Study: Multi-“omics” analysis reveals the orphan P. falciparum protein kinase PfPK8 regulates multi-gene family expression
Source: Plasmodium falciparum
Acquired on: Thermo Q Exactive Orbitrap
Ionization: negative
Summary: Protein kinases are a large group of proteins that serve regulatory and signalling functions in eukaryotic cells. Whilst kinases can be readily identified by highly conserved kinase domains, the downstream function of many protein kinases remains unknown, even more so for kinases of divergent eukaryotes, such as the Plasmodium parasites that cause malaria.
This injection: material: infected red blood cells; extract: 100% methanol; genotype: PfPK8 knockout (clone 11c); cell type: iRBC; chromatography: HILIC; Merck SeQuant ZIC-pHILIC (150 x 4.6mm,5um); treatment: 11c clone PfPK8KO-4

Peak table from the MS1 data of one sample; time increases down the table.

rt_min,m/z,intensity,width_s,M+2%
14.22,166.023,1.3e5,34,-
14.22,344.032,1.3e5,14,-
14.22,689.184,1.1e5,8,-
14.22,193.035,9.9e4,12,-
14.22,651.114,8.7e4,10,-
14.22,796.226,6.4e4,8,-
14.22,144.976,6.0e4,14,-
14.22,269.249,5.7e4,10,-
14.23,635.141,3.6e5,14,17
14.23,418.069,2.3e5,8,-
14.23,215.033,1.9e5,13,-
14.23,1085.271,1.9e5,8,-
14.23,400.031,1.2e5,11,-
14.23,291.049,1.0e5,7,-
14.23,363.098,9.5e4,13,-
14.23,1134.213,9.5e4,14,-
14.23,943.218,9.4e4,11,-
14.23,478.089,8.6e4,9,-
14.23,404.047,8.3e4,8,-
14.23,217.030,7.0e4,7,-
14.23,984.581,6.8e4,10,-
14.23,1107.252,5.4e4,5,-
14.25,533.105,4.4e5,12,-
14.25,119.035,1.5e5,15,-
14.25,651.169,1.3e5,7,-
14.25,274.105,1.1e5,13,-
14.25,391.136,8.5e4,10,-
14.25,563.321,6.9e4,8,-
14.25,518.160,6.3e4,12,-
14.25,517.110,5.8e4,6,-
14.27,89.024,3.9e5,52,-
14.27,110.985,2.9e5,11,-
14.27,113.024,2.0e5,16,-
14.27,143.035,1.4e5,15,-
14.27,428.178,1.1e5,10,-
14.27,800.170,9.1e4,8,-
14.27,312.094,5.6e4,6,-
14.27,559.237,5.5e4,9,-
14.28,161.057,2.8e5,10,-
14.28,242.052,1.2e5,13,-
14.28,713.473,9.9e4,12,42
14.28,348.091,7.5e4,8,-
14.28,127.897,5.8e4,8,-
14.28,149.009,5.6e4,8,-
14.28,517.164,5.5e4,7,-
14.28,604.143,4.9e4,3,-
14.28,87.045,4.7e4,11,-
14.30,401.015,4.4e5,11,-
14.30,515.328,1.6e5,11,-
14.30,468.129,9.4e4,11,-
14.30,389.131,9.3e4,11,-
14.30,228.124,6.1e4,30,-
14.30,421.114,5.4e4,11,-
14.31,487.305,2.6e5,17,37
14.31,298.114,1.3e5,9,-
14.31,489.142,1.1e5,11,-
14.31,497.093,1.0e5,9,-
14.31,273.073,1.0e5,9,-
14.31,250.093,9.6e4,11,-
14.31,741.498,9.1e4,20,-
14.31,165.040,7.4e4,9,-
14.31,491.082,7.0e4,8,-
14.31,164.072,6.3e4,5,-
14.31,810.158,6.0e4,13,-
14.31,242.140,5.7e4,8,-
14.31,831.138,5.0e4,10,-
14.31,87.009,5.0e4,5,-
14.33,121.029,2.8e5,122,-
14.33,174.041,2.0e5,12,-
14.33,563.179,1.4e5,12,-
14.33,640.139,1.1e5,7,-
14.33,258.038,8.7e4,10,-
14.33,103.999,6.9e4,9,-
14.33,242.187,5.6e4,11,-
14.36,475.112,2.3e5,14,-
14.36,256.095,1.6e5,12,-
14.36,197.022,8.1e4,11,-
14.36,244.102,6.4e4,8,-
14.36,173.045,6.1e4,7,-
14.36,258.134,6.0e4,16,-
14.38,314.136,4.5e5,11,-
14.38,386.238,1.7e5,26,-
14.38,131.035,1.3e5,33,-
14.38,343.126,1.0e5,10,-
14.38,143.071,7.7e4,15,-
14.38,332.058,6.2e4,13,-
14.39,112.978,2.0e5,11,-
14.39,96.960,6.3e4,13,-
14.39,863.567,6.1e4,13,-
14.39,561.254,5.7e4,10,-
14.39,149.054,5.3e4,10,-
14.41,232.046,3.2e5,11,-
14.41,372.102,1.0e5,7,-
14.41,132.868,7.6e4,10,-
14.41,441.041,7.4e4,11,-
14.41,513.066,5.7e4,7,-
14.42,147.043,4.5e5,13,-
14.42,350.120,2.6e5,10,-
14.42,119.054,1.1e5,10,-
14.42,572.183,1.1e5,9,-
14.42,484.114,8.0e4,13,-
14.44,331.056,4.6e5,13,-
14.44,329.112,3.1e5,16,-
14.44,257.151,1.3e5,27,-
14.44,353.037,7.8e4,9,-
14.44,572.238,6.1e4,11,-
14.44,333.053,5.3e4,13,-
14.46,476.165,1.7e5,13,-
14.46,129.019,1.3e5,20,-
14.46,424.033,1.1e5,13,-
14.46,592.066,7.5e4,9,-
14.46,242.078,7.2e4,10,-
14.46,328.125,7.0e4,6,-
14.46,744.556,6.9e4,8,-
14.47,570.083,2.6e5,10,-
14.47,357.134,2.0e5,15,-
14.47,260.088,1.2e5,8,-
14.47,99.045,8.8e4,6,-
14.47,186.060,6.1e4,12,-
14.49,217.083,2.9e5,11,-
14.49,370.234,1.4e5,26,-
14.49,325.184,7.8e4,21,-
14.49,504.196,7.3e4,8,-
14.49,462.122,7.1e4,5,-
14.49,245.971,6.8e4,11,-
14.49,925.600,6.0e4,7,-
14.50,146.068,4.5e5,13,-
14.50,337.064,2.3e5,15,-
14.50,301.965,1.5e5,12,-
14.50,261.038,1.4e5,16,-
14.50,495.194,1.1e5,8,-
14.50,372.222,9.9e4,25,-
14.50,301.124,9.8e4,11,-
14.50,375.116,9.0e4,10,-
14.50,457.169,7.9e4,7,-
14.50,554.178,7.9e4,5,-
14.50,134.865,7.3e4,11,-
14.50,474.185,6.1e4,14,-
14.52,112.977,2.1e5,5,-
14.52,416.130,2.1e5,10,-
14.52,571.237,1.7e5,13,-
14.52,230.086,8.9e4,11,-
14.52,244.023,8.8e4,15,-
14.52,432.101,7.5e4,6,-
14.52,438.110,7.4e4,8,-
14.52,671.133,6.4e4,5,-
14.52,317.086,6.2e4,6,-
14.52,202.035,5.1e4,10,-
14.52,316.069,4.8e4,5,-
14.54,269.075,1.7e5,11,-
14.54,288.084,1.4e5,11,-
14.54,189.052,1.1e5,11,-
14.54,171.041,1.1e5,19,-
14.54,130.062,7.8e4,9,-
14.54,576.159,7.8e4,7,-
14.54,430.160,7.3e4,6,-
14.54,517.176,5.8e4,8,-
14.54,597.389,5.5e4,12,-
14.54,473.150,5.4e4,9,-
14.54,500.086,5.2e4,11,-
14.54,176.936,4.7e4,9,-
14.55,558.064,1.4e5,13,-
14.55,184.002,1.2e5,21,-
14.55,453.103,9.8e4,6,-
14.55,186.026,6.8e4,16,-
14.55,114.990,6.2e4,15,-
14.55,308.099,5.8e4,12,-
14.57,269.089,1.1e5,11,-
14.57,429.058,9.4e4,17,-
14.57,247.120,8.0e4,4,-
14.57,483.185,7.3e4,15,-
14.57,324.168,7.1e4,5,-
14.57,301.115,7.0e4,5,-
14.57,489.304,6.8e4,7,-
14.57,185.093,6.2e4,10,-
14.57,191.020,5.2e4,8,-
14.58,318.059,2.6e5,8,-
14.58,279.083,1.0e5,8,-
14.58,317.039,1.0e5,8,-
14.58,323.098,8.1e4,7,-
14.58,713.474,6.5e4,4,-
14.60,242.052,9.8e4,10,-
14.60,340.042,7.8e4,6,-
14.60,871.569,6.4e4,5,-
14.60,402.114,6.4e4,8,-
14.60,645.401,5.7e4,11,-
14.62,810.534,3.7e5,9,13
14.62,419.107,1.3e5,8,-
14.62,304.060,1.1e5,14,-
14.62,272.054,7.0e4,10,-
14.62,439.144,6.4e4,6,-
14.62,267.072,6.3e4,13,-
14.62,543.279,5.6e4,7,-
14.62,259.057,4.7e4,8,-
14.63,154.049,8.3e4,4,-
14.63,439.087,8.3e4,8,-
14.63,169.986,6.0e4,8,-
14.63,556.067,5.7e4,6,-
14.63,176.044,4.9e4,6,-
14.63,321.087,4.8e4,12,-
